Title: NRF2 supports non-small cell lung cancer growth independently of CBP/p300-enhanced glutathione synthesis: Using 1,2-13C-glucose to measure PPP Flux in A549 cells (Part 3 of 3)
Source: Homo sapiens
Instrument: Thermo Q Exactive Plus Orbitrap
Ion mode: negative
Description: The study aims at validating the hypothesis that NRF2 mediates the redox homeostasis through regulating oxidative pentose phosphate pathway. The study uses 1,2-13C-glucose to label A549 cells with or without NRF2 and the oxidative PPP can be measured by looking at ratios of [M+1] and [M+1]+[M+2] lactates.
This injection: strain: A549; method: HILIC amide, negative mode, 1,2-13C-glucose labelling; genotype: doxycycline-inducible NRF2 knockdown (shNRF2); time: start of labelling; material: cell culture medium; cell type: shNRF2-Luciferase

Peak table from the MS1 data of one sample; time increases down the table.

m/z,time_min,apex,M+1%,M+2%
370.869,4.83,1.1e5,-,-
270.889,4.83,9.8e4,-,-
392.052,4.83,9.4e4,-,-
347.735,4.83,7.9e4,-,-
384.724,4.84,3.3e5,40,-
125.899,4.84,2.3e5,-,-
154.940,4.84,7.8e4,-,-
392.908,4.84,9.9e4,-,-
316.982,4.84,8.1e4,-,-
382.066,4.84,1.7e5,58,-
384.061,4.84,1.4e5,-,-
416.413,4.84,7.4e4,-,-
283.538,4.85,9.8e4,-,-
225.186,4.85,8.6e4,-,-
116.971,4.85,7.5e4,-,-
136.891,4.85,9.2e4,-,-
424.081,4.85,7.5e4,-,-
283.046,4.86,1.5e5,-,-
248.986,4.86,1.3e5,-,-
567.100,4.86,1.1e5,-,-
155.063,4.86,9.2e4,-,-
141.070,4.86,8.4e4,-,-
141.022,4.86,8.0e4,-,-
266.078,4.86,7.8e4,-,-
217.106,4.86,7.4e4,-,-
566.096,4.86,3.5e5,68,-
271.547,4.86,9.1e4,-,-
428.838,4.86,8.8e4,-,-
142.016,4.87,5.7e5,-,-
337.906,4.87,3.8e5,-,-
143.915,4.87,9.7e4,-,-
376.390,4.87,9.5e4,-,-
116.923,4.87,8.4e4,-,-
383.070,4.87,1.4e5,-,-
154.994,4.87,1.1e5,-,-
210.931,4.87,4.9e5,-,-
249.100,4.87,9.9e4,-,-
195.905,4.88,1.2e6,-,-
362.733,4.88,1.4e5,-,-
391.717,4.88,1.2e5,-,-
248.963,4.88,1.2e5,-,-
244.357,4.88,8.5e4,-,-
418.077,4.88,7.3e4,-,-
377.396,4.88,1.2e6,41,-
381.734,4.88,7.7e4,-,-
73.028,4.89,5.3e5,-,-
267.054,4.89,7.8e4,-,-
577.088,4.89,7.6e4,-,-
382.820,4.89,1.3e5,-,-
248.987,4.89,1.3e5,-,-
284.920,4.90,1.1e5,-,-
99.925,4.90,1.5e5,-,-
389.713,4.90,7.7e4,-,-
120.021,4.91,5.5e5,-,-
384.389,4.91,4.6e5,-,-
288.291,4.91,1.9e5,-,-
282.545,4.92,3.8e5,-,-
60.001,4.92,1.7e5,-,-
248.986,4.92,1.1e5,-,-
334.939,4.92,7.1e4,-,-
60.014,4.93,9.3e4,-,-
85.998,4.94,1.1e5,-,-
218.999,4.94,1.0e5,-,-
365.064,4.94,1.3e5,-,-
248.987,4.94,1.2e5,-,-
210.900,4.94,1.0e5,-,-
61.032,4.94,7.3e4,-,-
173.003,4.95,1.9e5,-,-
217.011,4.95,1.4e5,-,-
130.956,4.95,1.0e5,-,-
389.713,4.95,7.3e4,-,-
309.101,4.96,7.2e4,-,-
208.934,4.96,1.2e6,-,-
171.957,4.97,7.2e4,-,-
510.763,4.98,1.2e5,-,-
116.923,4.98,8.3e4,-,-
248.846,4.99,9.3e4,-,-
154.946,4.99,9.1e5,-,-
134.894,4.99,2.4e5,-,-
209.934,4.99,1.5e5,-,-
116.887,4.99,9.1e4,-,-
140.961,4.99,8.2e4,-,-
307.957,4.99,8.1e4,-,-
95.951,5.00,5.4e5,-,-
137.985,5.00,7.6e4,-,-
184.937,5.00,7.7e4,-,-
125.899,5.02,2.9e5,-,-
196.910,5.02,1.2e5,-,-
60.014,5.02,1.1e5,-,-
288.542,5.02,8.7e4,-,-
130.930,5.02,7.3e4,-,-
155.064,5.03,8.5e4,-,-
62.003,5.04,2.8e5,-,-
125.899,5.04,2.6e5,-,-
169.877,5.04,2.3e5,-,-
116.969,5.04,9.2e4,-,-
249.101,5.04,9.1e4,-,-
141.071,5.04,7.1e4,-,-
248.960,5.04,1.1e5,-,-
378.815,5.04,9.3e4,-,-
95.980,5.04,7.3e4,-,-
117.928,5.05,1.2e6,-,-
116.933,5.05,4.9e5,-,-
61.972,5.05,2.6e5,-,-
116.923,5.06,7.4e4,-,-
125.899,5.06,2.9e5,-,-
217.107,5.07,7.1e4,-,-
248.963,5.07,1.0e5,-,-
356.551,5.07,8.3e4,-,-
286.912,5.08,2.9e5,-,-
132.867,5.08,1.3e5,-,-
137.026,5.08,8.5e4,-,-
346.260,5.08,7.8e4,-,-
343.059,5.08,7.1e4,-,-
389.064,5.08,9.5e4,-,-
116.923,5.08,8.2e4,-,-
116.968,5.09,9.1e4,-,-
297.244,5.09,7.1e4,-,-
125.899,5.10,3.0e5,-,-
155.063,5.10,9.7e4,-,-
61.032,5.10,7.1e4,-,-
141.070,5.10,7.1e4,-,-
388.813,5.10,1.3e5,-,-
511.091,5.11,2.0e5,-,-
292.892,5.11,1.7e5,-,-
116.933,5.12,4.8e5,-,-
134.864,5.12,8.5e4,-,-
114.935,5.13,9.7e5,-,-
248.846,5.14,8.3e4,-,-
154.938,5.14,9.2e4,-,-
125.899,5.16,2.8e5,-,-
310.902,5.16,2.6e5,-,-
233.924,5.16,1.4e5,-,-
116.923,5.16,7.8e4,-,-
511.425,5.16,1.6e5,-,-
410.585,5.16,8.1e4,-,-
217.106,5.16,7.3e4,-,-
117.928,5.17,1.2e6,-,-
129.055,5.17,4.1e5,-,-
155.064,5.17,8.9e4,-,-
228.370,5.17,8.8e4,-,-
368.871,5.17,7.9e4,-,-
116.968,5.17,9.0e4,-,-
141.070,5.17,7.3e4,-,-
383.317,5.18,3.0e5,-,-
125.899,5.18,2.5e5,-,-
249.100,5.18,8.4e4,-,-
217.011,5.19,1.3e5,-,-
154.940,5.20,7.3e4,-,-
117.927,5.21,1.2e6,-,-
222.968,5.21,8.1e4,-,-
279.997,5.21,8.6e4,-,-
155.063,5.22,8.7e4,-,-
511.759,5.22,1.2e5,-,-
125.899,5.23,2.6e5,-,-
136.990,5.24,4.3e5,-,-
339.904,5.24,1.7e5,-,-
178.842,5.24,8.4e4,-,-
313.931,5.25,1.2e6,-,-
248.960,5.25,9.9e4,-,-
116.923,5.25,7.9e4,-,-
112.954,5.25,5.0e5,-,-
383.066,5.25,2.8e5,-,-
237.030,5.26,9.5e4,-,-
117.928,5.26,1.1e6,-,-
110.024,5.27,8.2e4,-,-
116.886,5.28,8.1e4,-,-
211.931,5.28,7.2e4,-,-
325.184,5.28,1.3e5,-,-
382.820,5.28,9.7e4,-,-
117.928,5.29,1.2e6,-,-
234.921,5.29,9.4e4,-,-
125.899,5.29,2.7e5,-,-
116.968,5.29,7.4e4,-,-
143.020,5.29,1.0e5,-,-
155.063,5.29,7.8e4,-,-
137.026,5.30,7.5e4,-,-
94.979,5.31,1.2e6,-,-
355.978,5.31,2.4e5,-,-
302.055,5.31,2.1e5,-,-
248.846,5.31,7.8e4,-,-
65.013,5.31,1.2e6,-,-
116.887,5.31,9.3e4,-,-
115.039,5.32,5.4e5,-,-
120.021,5.32,1.7e5,-,-
225.186,5.32,9.2e4,-,-
123.901,5.33,8.3e5,-,-
65.013,5.34,1.3e6,-,-
125.899,5.34,3.2e5,-,-
61.989,5.34,1.7e5,-,-
76.969,5.36,1.2e5,-,-
161.913,5.36,9.7e4,-,-
252.979,5.36,9.5e4,-,-
116.968,5.36,8.2e4,-,-
249.100,5.36,7.6e4,-,-
135.944,5.37,7.5e5,-,-
314.930,5.37,3.3e5,-,-
288.909,5.37,1.3e5,-,-
155.063,5.37,9.3e4,-,-
116.923,5.37,7.9e4,-,-
237.951,5.37,2.2e5,-,-
389.063,5.37,8.6e4,-,-
298.060,5.37,7.1e4,-,-
137.939,5.38,3.0e5,-,-
250.981,5.38,2.4e5,-,-
130.930,5.38,8.7e4,-,-
73.028,5.38,5.6e5,-,-
328.071,5.38,1.4e5,-,-
295.920,5.38,1.2e5,-,-
278.001,5.39,9.9e5,-,-
116.933,5.39,5.0e5,-,-
388.562,5.39,1.2e5,-,-
95.980,5.39,7.9e4,-,-
125.899,5.39,3.2e5,-,-
311.169,5.39,1.5e5,-,-
362.399,5.40,7.1e4,-,-
137.026,5.41,8.6e4,-,-
181.013,5.41,7.1e4,-,-
120.021,5.41,1.9e5,-,-
125.899,5.42,2.9e5,-,-
297.153,5.43,8.0e4,-,-
366.057,5.43,7.2e4,-,-
146.965,5.43,6.3e5,-,-
391.908,5.43,2.3e5,-,-
248.846,5.43,7.6e4,-,-
105.988,5.43,7.6e4,-,-
61.001,5.43,7.3e4,-,-
248.963,5.43,7.2e4,-,-
154.938,5.44,9.3e4,-,-
388.562,5.44,8.0e4,-,-
273.891,5.45,8.3e4,-,-
125.899,5.45,2.5e5,-,-
383.568,5.46,1.5e5,-,-
120.020,5.47,1.3e5,-,-
220.971,5.48,1.5e5,-,-
320.048,5.48,7.3e4,-,-
315.928,5.48,1.6e5,-,-
116.968,5.48,7.8e4,-,-
169.877,5.48,2.0e5,-,-
61.019,5.50,1.7e5,-,-
117.928,5.51,1.0e6,-,-
303.013,5.51,1.2e5,-,-
388.561,5.51,9.0e4,-,-
61.019,5.52,1.7e5,-,-
120.021,5.52,1.5e5,-,-
60.001,5.52,1.4e5,-,-
117.927,5.53,1.1e6,-,-
125.899,5.53,2.4e5,-,-
112.954,5.54,4.4e5,-,-
120.021,5.54,1.4e5,-,-
369.097,5.55,1.4e5,-,-
249.100,5.55,7.2e4,-,-
125.899,5.56,2.8e5,-,-
132.922,5.56,2.4e5,-,-
226.875,5.56,7.8e4,-,-
137.939,5.56,2.9e5,-,-
325.967,5.56,8.8e4,-,-
217.011,5.57,1.5e5,-,-
288.040,5.57,7.8e4,-,-
355.081,5.58,9.4e4,-,-
197.997,5.58,7.5e4,-,-
125.899,5.58,2.8e5,-,-
137.026,5.58,7.9e4,-,-
61.972,5.59,1.6e5,-,-
279.000,5.59,1.1e5,-,-
155.063,5.59,9.6e4,-,-
154.996,5.59,8.9e4,-,-
60.019,5.60,2.1e5,-,-
116.923,5.60,7.2e4,-,-
125.899,5.61,2.9e5,-,-
65.013,5.62,1.1e6,-,-
120.021,5.63,1.3e5,-,-
224.877,5.64,1.4e5,-,-
154.938,5.64,8.7e4,-,-
298.060,5.65,8.3e4,-,-
217.106,5.67,7.1e4,-,-
94.979,5.67,1.2e6,-,-
456.996,5.67,1.0e5,-,-
155.064,5.68,9.3e4,-,-
327.087,5.68,1.4e5,-,-
297.171,5.68,8.4e4,-,-
116.933,5.69,4.8e5,-,-
62.003,5.69,2.7e5,-,-
137.026,5.69,9.1e4,-,-
61.971,5.69,2.5e5,-,-
154.940,5.71,7.4e4,-,-
117.928,5.72,9.2e5,-,-
125.899,5.72,2.7e5,-,-
354.086,5.72,1.0e5,-,-
282.796,5.72,1.2e5,-,-
116.933,5.73,4.7e5,-,-
60.031,5.73,1.6e5,-,-
155.063,5.73,8.8e4,-,-
248.960,5.73,8.0e4,-,-
216.992,5.74,8.0e4,-,-
60.019,5.75,2.4e5,-,-
123.901,5.76,7.9e5,-,-
200.023,5.78,1.4e5,-,-
154.938,5.78,9.5e4,-,-
116.933,5.81,4.2e5,-,-
154.995,5.81,8.5e4,-,-
425.124,5.82,2.9e5,-,-
217.106,5.82,7.0e4,-,-
125.899,5.82,2.8e5,-,-
155.063,5.83,9.1e4,-,-
65.013,5.83,1.0e6,4,-
116.933,5.83,4.1e5,-,-
61.019,5.84,1.8e5,-,-
399.126,5.84,7.8e4,-,-
211.170,5.84,7.1e4,-,-
94.979,5.86,1.1e6,3,-
116.933,5.87,4.1e5,-,-
154.938,5.87,9.3e4,-,-
398.124,5.89,4.0e5,-,-
123.901,5.89,8.6e5,-,-
116.933,5.90,4.3e5,-,-
248.960,5.90,7.4e4,-,-
62.003,5.90,1.4e5,-,-
469.161,5.90,1.2e5,-,-
155.063,5.90,7.3e4,-,-
224.989,5.91,3.6e5,-,-
125.899,5.91,3.4e5,-,-
62.003,5.91,1.3e5,-,-
186.076,5.91,1.3e5,-,-
226.985,5.92,7.9e4,-,-
228.004,5.92,7.2e4,-,-
159.938,5.94,1.0e5,-,-
309.171,5.94,7.5e4,-,-
309.101,5.95,9.5e4,-,-
94.979,5.96,1.1e6,-,-
123.901,5.96,8.8e5,-,-
496.161,5.96,8.7e4,-,-
61.018,5.97,8.8e4,-,-
61.019,5.98,1.5e5,-,-
155.063,5.98,8.8e4,-,-
94.979,5.99,1.0e6,-,-
123.901,6.00,7.7e5,-,-
173.104,6.01,2.0e5,-,-
116.933,6.02,4.3e5,-,-
282.545,6.03,8.9e4,-,-
154.938,6.04,1.1e5,-,-
76.969,6.04,1.0e5,-,-
114.935,6.05,1.0e6,-,-
125.899,6.06,2.3e5,-,-
169.877,6.06,1.4e5,-,-
123.901,6.07,7.1e5,-,-
217.106,6.07,7.6e4,-,-
155.063,6.08,9.4e4,-,-
61.019,6.08,1.6e5,-,-
384.390,6.09,7.1e4,-,-
76.969,6.10,9.3e4,-,-
116.933,6.11,4.5e5,-,-
112.954,6.11,3.5e5,-,-
132.867,6.11,9.0e4,-,-
154.946,6.12,1.0e6,-,-
116.923,6.12,7.2e4,-,-
216.991,6.12,7.2e4,-,-
125.899,6.12,2.4e5,-,-
126.904,6.12,7.7e4,-,-
365.054,6.13,2.2e5,-,-
76.969,6.14,1.1e5,-,-
282.796,6.14,9.1e4,-,-
116.886,6.14,7.6e4,-,-
94.979,6.14,1.2e6,-,-
169.877,6.14,1.3e5,-,-
125.899,6.15,2.5e5,-,-
374.992,6.16,3.7e5,-,-
377.396,6.16,1.7e5,47,-
410.083,6.16,7.6e4,-,-
243.368,6.16,7.8e4,-,-
155.064,6.18,9.1e4,-,-
60.019,6.20,2.2e5,-,-
154.939,6.20,9.1e4,-,-
384.389,6.20,8.7e4,-,-
125.899,6.20,2.6e5,-,-
377.062,6.21,2.8e5,-,-
60.001,6.21,1.4e5,-,-
135.944,6.21,9.0e5,-,-
94.979,6.22,1.3e6,-,-
383.066,6.22,1.3e5,53,-
217.107,6.22,7.4e4,-,-
60.019,6.22,2.0e5,-,-
117.928,6.23,1.1e6,-,-
120.021,6.23,1.1e5,-,-
155.063,6.23,9.3e4,-,-
216.992,6.23,9.0e4,-,-
511.091,6.23,8.3e4,-,-
116.968,6.23,7.8e4,-,-
172.949,6.23,7.6e4,-,-
60.031,6.23,1.5e5,-,-
297.171,6.23,7.1e4,-,-
125.899,6.24,2.4e5,-,-
116.933,6.25,4.7e5,-,-
384.724,6.25,8.4e4,-,-
116.923,6.25,7.5e4,-,-
383.317,6.26,1.3e5,-,-
117.928,6.26,1.1e6,-,-
130.991,6.26,8.1e4,-,-
95.951,6.27,3.9e5,-,-
217.011,6.27,1.4e5,-,-
